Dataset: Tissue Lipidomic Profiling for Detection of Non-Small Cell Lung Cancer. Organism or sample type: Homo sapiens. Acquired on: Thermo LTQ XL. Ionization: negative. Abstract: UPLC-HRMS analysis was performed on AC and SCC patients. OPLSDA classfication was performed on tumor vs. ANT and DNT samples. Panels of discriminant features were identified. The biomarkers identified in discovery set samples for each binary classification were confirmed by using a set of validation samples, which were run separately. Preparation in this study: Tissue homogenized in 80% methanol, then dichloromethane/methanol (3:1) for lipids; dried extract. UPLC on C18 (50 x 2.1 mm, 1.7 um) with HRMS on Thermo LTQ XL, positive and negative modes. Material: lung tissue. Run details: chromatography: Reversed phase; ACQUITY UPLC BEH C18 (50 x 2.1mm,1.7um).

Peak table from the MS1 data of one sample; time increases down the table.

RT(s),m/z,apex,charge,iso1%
9,109.0394,2.9e5,-,-
12,134.0348,2.9e5,-,-
12,125.8988,6.0e4,-,-
20,134.0348,3.3e5,-,-
28,189.0400,4.7e5,-,-
28,112.9878,4.2e5,-,-
28,286.0604,3.9e5,-,-
28,701.1933,3.6e5,-,-
28,617.1560,3.4e5,-,-
28,727.4016,3.3e5,-,-
28,191.0191,2.6e5,-,-
28,125.0232,2.1e5,-,-
30,286.7720,5.2e5,-,-
30,110.8976,5.2e5,-,-
30,250.9484,5.2e5,-,-
30,119.0337,5.2e5,-,-
30,314.8618,4.7e5,-,-
30,325.0325,4.6e5,-,-
30,300.7492,4.5e5,-,-
30,284.0188,4.5e5,-,-
30,310.7783,4.3e5,-,-
30,199.9364,4.2e5,-,-
30,384.9357,4.2e5,-,-
30,283.9454,4.0e5,-,-
30,246.8738,4.0e5,-,-
30,208.9851,3.9e5,-,-
30,300.0471,3.8e5,-,-
30,299.9192,3.8e5,-,-
30,127.0501,3.7e5,-,-
30,168.9512,3.7e5,-,-
30,101.0230,3.6e5,-,-
30,236.8450,3.3e5,-,-
30,226.8159,3.1e5,-,-
30,160.9145,3.1e5,-,-
30,252.9457,2.9e5,-,-
30,289.0680,2.8e5,-,-
30,401.9026,2.7e5,-,-
30,206.0463,2.6e5,-,-
30,325.8836,2.5e5,-,-
30,146.0641,2.4e5,-,-
30,285.9423,2.4e5,-,-
30,308.9164,2.4e5,-,-
30,189.0041,2.3e5,-,-
30,313.8577,2.2e5,-,-
30,532.8015,2.1e5,-,-
30,372.8206,1.9e5,-,-
30,266.0259,1.8e5,-,-
30,292.0582,1.7e5,-,-
31,183.0656,5.4e5,-,-
31,308.9611,5.3e5,-,-
31,244.8766,5.3e5,-,-
31,335.0612,5.3e5,-,-
31,267.9872,4.9e5,-,-
31,227.9831,4.8e5,-,-
31,176.0088,4.7e5,-,-
31,298.9320,4.6e5,-,-
31,138.0182,4.6e5,-,-
31,258.0599,4.6e5,-,-
31,161.9929,4.5e5,-,-
31,180.0658,4.4e5,-,-
31,338.8671,4.3e5,-,-
31,164.9532,4.3e5,-,-
31,333.9153,4.2e5,-,-
31,240.0488,4.1e5,-,-
31,260.0575,3.6e5,-,-
31,218.1029,3.4e5,-,-
31,356.8909,3.4e5,-,-
31,391.8740,3.3e5,-,-
31,272.9294,3.3e5,-,-
31,337.0133,3.2e5,-,-
31,280.0421,3.2e5,-,-
31,196.0220,3.1e5,-,-
31,238.0251,3.0e5,-,-
31,273.0806,2.9e5,-,-
31,320.8070,2.9e5,-,-
31,286.9786,2.9e5,-,-
31,406.8552,2.9e5,-,-
31,330.8358,2.8e5,-,-
31,257.9344,2.7e5,-,-
31,219.0144,2.7e5,-,-
31,260.9775,2.7e5,-,-
31,284.9553,2.6e5,-,-
31,367.9070,2.3e5,-,-
31,136.0271,2.2e5,-,-
31,120.9265,2.2e5,-,-
31,593.1952,2.1e5,-,-
31,518.8688,2.0e5,-,-
31,302.0676,2.0e5,-,-
31,312.0956,2.0e5,-,-
31,212.0205,2.0e5,-,-
31,163.9901,1.9e5,-,-
31,260.9986,1.8e5,-,-
31,356.1219,1.7e5,-,-
31,407.8481,1.6e5,-,-
31,111.0075,1.5e5,-,-
32,190.0538,4.8e5,-,-
32,387.0387,4.5e5,-,-
32,240.9285,4.5e5,-,-
32,251.9952,4.2e5,-,-
32,243.9575,4.0e5,-,-
